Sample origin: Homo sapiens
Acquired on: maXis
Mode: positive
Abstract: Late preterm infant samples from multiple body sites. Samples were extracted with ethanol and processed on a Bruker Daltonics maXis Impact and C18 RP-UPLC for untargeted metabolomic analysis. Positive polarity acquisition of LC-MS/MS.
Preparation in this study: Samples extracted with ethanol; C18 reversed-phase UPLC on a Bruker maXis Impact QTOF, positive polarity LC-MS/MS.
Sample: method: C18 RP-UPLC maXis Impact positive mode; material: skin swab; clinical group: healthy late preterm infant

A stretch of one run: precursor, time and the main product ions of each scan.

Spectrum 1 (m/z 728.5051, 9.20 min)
{"mz": [728.505, 726.848, 726.508, 726.172, 725.840, 725.503, 679.457, 621.424, 564.390, 563.380, 505.339, 447.298, 389.260, 337.110, 331.215, 186.127, 175.134, 157.105, 117.095, 115.078, 99.082], "intensity": [100, 1, 7, 12, 16, 15, 1, 1, 1, 1, 1, 1, 1, 3, 1, 1, 1, 1, 1, 1, 1]}

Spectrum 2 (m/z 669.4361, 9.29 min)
{"mz": [669.436, 667.407, 666.445, 646.927, 646.432, 366.147, 365.127, 358.263, 325.203], "intensity": [100, 18, 26, 8, 6, 5, 7, 5, 6]}

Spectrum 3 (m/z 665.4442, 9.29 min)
{"mz": [665.442, 663.475, 646.936, 417.249, 401.292, 365.143, 357.267, 325.201, 323.093], "intensity": [100, 21, 6, 5, 6, 12, 9, 6, 9]}

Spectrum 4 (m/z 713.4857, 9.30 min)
{"mz": [713.482, 711.440, 710.477, 710.424, 679.463, 621.426, 563.382, 505.338, 447.296, 389.256, 371.246, 313.199, 255.159, 233.177, 175.136, 166.130, 157.122, 157.107, 137.109, 117.092, 115.077, 108.088], "intensity": [100, 12, 17, 8, 13, 10, 14, 18, 18, 18, 10, 8, 10, 9, 23, 8, 12, 9, 13, 23, 23, 15]}

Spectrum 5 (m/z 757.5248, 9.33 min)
{"mz": [757.526, 755.485, 754.502, 737.507, 679.463, 563.391, 506.343, 505.347, 447.305, 445.242, 389.256, 371.251, 337.119, 331.214, 186.127, 175.133, 157.107, 117.091], "intensity": [100, 2, 4, 1, 2, 1, 1, 2, 1, 1, 2, 1, 1, 1, 3, 1, 1, 1]}

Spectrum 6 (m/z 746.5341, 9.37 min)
{"mz": [744.847, 738.511, 737.509, 680.467, 679.467, 621.427, 564.384, 563.381, 506.341, 505.341, 448.300, 447.297, 389.253, 371.244, 331.212, 313.202, 233.176, 186.126, 175.136, 157.106, 117.093, 99.082], "intensity": [54, 20, 41, 22, 45, 45, 21, 76, 25, 79, 20, 100, 69, 22, 30, 25, 40, 32, 45, 20, 77, 24]}

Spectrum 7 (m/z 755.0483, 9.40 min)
{"mz": [753.503, 738.517, 737.514, 679.468, 622.432, 621.425, 563.382, 505.339, 447.305, 445.283, 390.260, 389.255, 331.211, 313.205, 273.196, 233.176, 186.129, 175.133, 157.121, 157.108, 117.093, 115.077], "intensity": [100, 28, 24, 21, 22, 44, 52, 69, 38, 17, 16, 41, 25, 18, 16, 41, 25, 49, 28, 22, 37, 28]}

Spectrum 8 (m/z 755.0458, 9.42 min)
{"mz": [753.497, 751.520, 737.506, 679.464, 622.430, 621.425, 563.379, 505.338, 503.319, 487.325, 447.297, 445.287, 401.297, 389.256, 337.110, 313.202, 186.120, 175.135, 157.103, 117.090, 116.081, 115.078], "intensity": [100, 17, 32, 24, 16, 38, 41, 45, 22, 17, 58, 18, 15, 47, 21, 27, 15, 31, 19, 29, 16, 39]}

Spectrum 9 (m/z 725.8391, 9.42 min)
{"mz": [725.835, 723.482, 621.427, 447.303, 438.295, 389.254, 337.103, 323.085, 313.182, 175.135, 166.130, 157.127, 137.112, 117.094, 115.078, 108.086, 99.083, 87.046], "intensity": [100, 17, 3, 5, 3, 4, 3, 3, 3, 6, 3, 3, 3, 12, 6, 7, 3, 3]}

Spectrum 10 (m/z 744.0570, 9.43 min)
{"mz": [742.499, 738.509, 737.512, 679.467, 621.424, 564.384, 563.382, 506.343, 505.339, 503.328, 447.300, 445.283, 389.256, 387.242, 331.213, 313.203, 233.178, 186.127, 175.134, 157.106, 117.092, 115.077], "intensity": [38, 21, 32, 43, 36, 23, 61, 27, 62, 22, 100, 35, 71, 34, 26, 26, 39, 21, 53, 29, 64, 53]}

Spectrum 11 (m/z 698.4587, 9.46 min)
{"mz": [698.457, 675.963, 675.447, 337.105], "intensity": [100, 7, 6, 5]}

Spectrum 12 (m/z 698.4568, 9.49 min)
{"mz": [698.457, 695.510, 676.454, 675.444, 384.332, 337.109], "intensity": [100, 5, 7, 9, 9, 11]}

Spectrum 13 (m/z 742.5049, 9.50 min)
{"mz": [742.502, 737.509, 679.464, 622.427, 621.435, 619.408, 563.381, 505.345, 447.297, 445.287, 389.257, 387.240, 371.245, 331.214, 329.196, 313.201, 233.180, 175.130, 157.104, 117.091, 115.076, 87.048], "intensity": [100, 4, 3, 3, 5, 3, 3, 6, 9, 7, 7, 3, 3, 4, 3, 3, 3, 3, 3, 6, 10, 3]}

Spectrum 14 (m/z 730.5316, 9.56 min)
{"mz": [728.976, 728.483, 727.977, 727.474, 726.836, 726.513, 679.474, 621.426, 505.341, 447.299, 389.253, 331.208, 233.177, 186.125, 175.135, 166.129, 157.123, 137.108, 117.092, 115.078, 108.087, 87.046], "intensity": [12, 43, 71, 100, 16, 11, 8, 12, 16, 16, 13, 8, 9, 17, 25, 11, 17, 23, 28, 11, 26, 19]}

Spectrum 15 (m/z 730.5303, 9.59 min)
{"mz": [728.987, 728.487, 727.979, 727.483, 727.165, 726.836, 704.987, 679.474, 621.425, 563.387, 505.326, 447.298, 389.255, 233.177, 215.147, 175.134, 166.130, 157.126, 137.107, 117.091, 115.076, 108.086], "intensity": [15, 33, 93, 100, 6, 10, 7, 10, 9, 9, 8, 7, 6, 13, 6, 14, 11, 6, 6, 20, 11, 10]}

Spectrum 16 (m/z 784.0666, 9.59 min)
{"mz": [738.513, 737.502, 726.504, 726.175, 725.841, 725.506, 679.471, 621.428, 564.398, 563.383, 505.336, 448.305, 447.300, 445.279, 390.261, 389.257, 337.107, 233.176, 186.129, 175.135, 157.105, 117.092], "intensity": [24, 45, 38, 34, 68, 54, 41, 33, 41, 77, 61, 27, 69, 22, 26, 59, 25, 39, 33, 49, 36, 100]}

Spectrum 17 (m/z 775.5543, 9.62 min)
{"mz": [737.510, 680.474, 679.465, 621.426, 563.384, 561.366, 506.349, 505.340, 503.325, 448.301, 447.298, 445.284, 389.256, 331.213, 313.201, 233.176, 186.126, 175.134, 157.123, 157.105, 117.092, 115.076], "intensity": [46, 30, 48, 73, 60, 29, 26, 87, 32, 29, 100, 31, 84, 32, 28, 30, 27, 53, 38, 33, 90, 62]}

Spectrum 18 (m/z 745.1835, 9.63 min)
{"mz": [745.183, 743.515, 742.998, 742.505, 741.511, 621.420, 583.400, 563.380, 505.334, 496.842, 496.333, 467.319, 447.295, 438.290, 409.275, 249.069, 175.135, 117.092], "intensity": [100, 5, 12, 15, 3, 3, 4, 3, 4, 3, 4, 4, 3, 6, 5, 4, 7, 5]}

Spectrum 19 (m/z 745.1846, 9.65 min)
{"mz": [745.184, 743.503, 742.995, 742.497, 737.507, 621.423, 563.390, 525.858, 525.345, 505.339, 496.338, 467.315, 447.296, 438.295, 409.270, 380.757, 337.107, 186.126, 175.133, 157.124, 117.092], "intensity": [100, 4, 2, 5, 3, 2, 2, 2, 2, 2, 6, 2, 3, 4, 3, 3, 2, 2, 4, 3, 5]}

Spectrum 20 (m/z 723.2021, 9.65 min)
{"mz": [233.177, 175.135, 166.127, 157.124, 117.091, 115.078, 108.089, 99.082], "intensity": [30, 67, 16, 25, 100, 49, 20, 22]}

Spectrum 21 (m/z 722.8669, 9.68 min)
{"mz": [233.178, 215.155, 175.135, 157.123, 117.093, 115.078, 108.088, 99.082, 97.067], "intensity": [23, 20, 65, 37, 100, 73, 42, 29, 14]}

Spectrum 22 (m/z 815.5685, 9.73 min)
{"mz": [815.567, 795.548, 737.511, 622.424, 621.414, 563.367, 505.340, 496.839, 447.299, 389.254, 371.246, 337.107, 273.194, 244.169, 186.125, 175.135, 157.112, 117.092], "intensity": [100, 2, 2, 1, 1, 1, 2, 1, 2, 1, 1, 3, 1, 1, 1, 1, 1, 2]}

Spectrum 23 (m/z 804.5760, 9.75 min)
{"mz": [795.549, 745.854, 745.518, 745.186, 744.853, 737.506, 679.467, 622.426, 621.423, 563.383, 505.339, 447.298, 390.259, 389.255, 331.213, 233.178, 186.126, 175.135, 157.123, 157.105, 117.092, 115.076], "intensity": [47, 28, 56, 71, 46, 67, 88, 31, 76, 87, 91, 100, 27, 82, 33, 36, 44, 69, 36, 38, 98, 37]}

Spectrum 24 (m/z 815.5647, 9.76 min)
{"mz": [815.567, 796.550, 795.543, 738.515, 737.507, 679.464, 621.424, 563.383, 505.339, 447.298, 389.256, 337.113, 244.174, 233.180, 215.148, 186.124, 175.136, 157.107, 117.094, 115.079], "intensity": [100, 1, 1, 1, 1, 1, 1, 2, 2, 2, 1, 1, 1, 1, 1, 1, 1, 2, 2, 1]}

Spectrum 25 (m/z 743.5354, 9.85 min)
{"mz": [679.476, 622.438, 621.430, 563.387, 525.857, 525.372, 496.830, 496.334, 467.313, 447.299, 438.294, 409.775, 409.276, 380.755, 380.255, 341.196, 232.115, 203.094, 186.126, 175.130, 117.095, 115.076], "intensity": [32, 32, 63, 32, 37, 41, 41, 43, 65, 31, 100, 32, 43, 29, 33, 27, 49, 35, 27, 33, 82, 33]}

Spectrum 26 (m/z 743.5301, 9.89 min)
{"mz": [737.504, 679.465, 621.427, 583.406, 563.377, 554.372, 525.859, 525.351, 505.345, 496.838, 496.332, 467.318, 447.302, 438.794, 438.291, 409.265, 380.262, 351.231, 233.182, 232.112, 186.126, 117.092], "intensity": [60, 33, 28, 29, 34, 32, 42, 44, 43, 40, 100, 51, 48, 39, 37, 47, 32, 28, 37, 31, 35, 38]}

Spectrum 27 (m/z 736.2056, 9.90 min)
{"mz": [612.419, 554.374, 525.853, 525.352, 505.332, 496.836, 496.333, 467.818, 467.312, 447.298, 438.793, 438.290, 409.774, 409.270, 389.252, 380.752, 380.248, 351.228, 331.210, 186.126, 175.136, 117.093], "intensity": [28, 35, 32, 46, 28, 28, 60, 39, 75, 50, 32, 100, 26, 63, 27, 23, 31, 28, 24, 23, 34, 30]}

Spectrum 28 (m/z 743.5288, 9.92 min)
{"mz": [679.469, 621.423, 525.356, 505.341, 496.837, 496.338, 496.307, 467.311, 447.294, 438.795, 438.291, 409.270, 389.255, 380.250, 337.107, 232.118, 174.073, 157.125, 157.106, 155.080, 117.092, 99.083], "intensity": [52, 36, 30, 40, 31, 46, 29, 35, 39, 46, 54, 100, 35, 52, 26, 37, 33, 30, 40, 27, 85, 34]}

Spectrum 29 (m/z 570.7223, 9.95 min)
{"mz": [570.720, 563.384, 389.254, 337.104, 249.065, 233.115, 232.115, 204.093, 174.070, 155.078], "intensity": [100, 3, 3, 5, 4, 4, 5, 4, 5, 6]}

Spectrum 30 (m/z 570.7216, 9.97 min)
{"mz": [570.724, 539.284, 505.333, 337.101, 249.065, 247.050, 232.113, 203.095, 175.065, 174.073, 155.085], "intensity": [100, 2, 3, 2, 6, 3, 4, 4, 2, 5, 3]}
